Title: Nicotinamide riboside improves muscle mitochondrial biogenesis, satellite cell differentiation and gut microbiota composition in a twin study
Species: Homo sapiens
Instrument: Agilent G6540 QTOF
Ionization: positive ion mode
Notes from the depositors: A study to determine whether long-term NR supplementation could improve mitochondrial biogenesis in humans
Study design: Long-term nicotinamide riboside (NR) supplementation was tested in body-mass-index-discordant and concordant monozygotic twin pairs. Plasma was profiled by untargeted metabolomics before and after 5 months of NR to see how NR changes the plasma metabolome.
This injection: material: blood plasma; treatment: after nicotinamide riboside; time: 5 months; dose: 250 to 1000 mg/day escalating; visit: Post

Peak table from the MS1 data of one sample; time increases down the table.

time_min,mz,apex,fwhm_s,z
1.24,181.133,7.5e2,13,-
1.24,621.271,7.1e2,4,-
1.24,532.439,7.0e2,10,-
1.24,578.419,6.9e2,4,-
1.24,168.122,5.8e2,17,-
1.24,257.224,5.6e2,12,-
1.24,428.385,5.2e2,12,-
1.24,721.591,4.4e2,3,-
1.24,283.175,4.0e2,10,-
1.24,576.397,3.9e2,5,-
1.25,560.311,1.8e3,4,1
1.25,717.556,1.3e3,4,1
1.25,276.195,1.1e3,13,-
1.25,719.570,9.8e2,8,1
1.25,594.484,7.0e2,6,-
1.25,142.097,5.3e2,9,-
1.25,262.253,5.0e2,5,-
1.25,600.401,4.6e2,4,-
1.25,665.458,4.3e2,12,-
1.26,592.470,2.0e3,5,1
1.26,593.333,9.9e2,4,-
1.26,591.450,8.7e2,6,-
1.26,378.325,7.3e2,13,-
1.26,136.061,5.3e2,2,-
1.26,428.377,4.9e2,7,-
1.26,576.403,4.2e2,4,-
1.26,609.228,3.9e2,4,-
1.27,596.372,2.1e3,4,1
1.27,227.175,1.3e3,12,-
1.27,558.296,1.2e3,4,-
1.27,484.408,4.8e2,10,-
1.27,213.141,4.7e2,9,-
1.28,584.472,1.2e3,18,-
1.28,537.536,1.1e3,16,1
1.28,598.385,9.0e2,6,1
1.28,601.264,8.1e2,6,-
1.28,502.330,7.9e2,6,-
1.28,466.322,7.1e2,2,-
1.28,601.470,6.2e2,12,-
1.28,422.348,4.9e2,15,-
1.29,508.340,2.0e3,5,1
1.29,152.070,8.0e2,4,-
1.29,134.117,6.9e2,3,-
1.29,242.222,5.9e2,6,-
1.29,365.342,5.5e2,3,-
1.29,251.154,5.4e2,4,-
1.29,193.142,5.3e2,15,-
1.29,1279.919,4.6e2,5,1
1.29,1277.905,4.5e2,3,-
1.29,975.679,4.4e2,3,-
1.29,746.569,3.8e2,10,-
1.30,1013.656,2.3e3,3,1
1.30,128.082,1.5e3,3,-
1.30,185.077,1.4e3,5,-
1.30,595.256,1.0e3,4,1
1.30,199.129,6.9e2,9,-
1.30,1080.567,5.9e2,2,-
1.30,566.451,5.9e2,5,-
1.31,574.318,8.9e2,4,-
1.31,553.406,7.6e2,6,-
1.31,143.118,7.5e2,4,-
1.31,564.439,7.4e2,4,-
1.31,259.174,6.6e2,6,-
1.31,584.308,5.5e2,7,-
1.31,606.293,5.0e2,2,-
1.31,1253.899,4.7e2,3,1
1.31,234.099,4.2e2,4,-
1.31,156.114,4.1e2,3,-
1.32,1111.671,1.5e3,2,1
1.32,212.144,1.5e3,21,-
1.32,1113.685,1.4e3,3,1
1.32,167.092,1.1e3,3,-
1.32,590.320,9.5e2,3,-
1.32,516.308,8.6e2,2,-
1.32,1061.658,8.5e2,2,1
1.32,734.564,4.5e2,11,-
1.32,131.162,4.1e2,17,-
1.33,538.387,2.2e3,4,1
1.33,1037.655,1.7e3,3,1
1.33,614.483,1.7e3,155,-
1.33,582.294,1.1e3,2,-
1.33,541.449,7.5e2,13,-
1.33,336.310,7.5e2,3,-
1.33,280.238,4.1e2,8,-
1.33,111.091,3.9e2,5,-
1.34,536.372,2.1e3,4,1
1.34,217.015,1.2e3,7,-
1.34,623.287,5.1e2,2,-
1.34,454.374,4.5e2,9,-
1.35,600.468,1.3e3,79,-
1.35,562.327,1.1e3,4,-
1.35,136.048,1.0e3,5,-
1.35,175.988,5.8e2,4,-
1.35,996.486,5.0e2,2,-
1.36,172.120,2.0e3,4,-
1.36,506.359,1.4e3,5,1
1.36,152.022,6.9e2,5,-
1.36,231.145,6.2e2,5,-
1.36,688.522,5.3e2,17,-
1.36,994.471,4.3e2,3,-
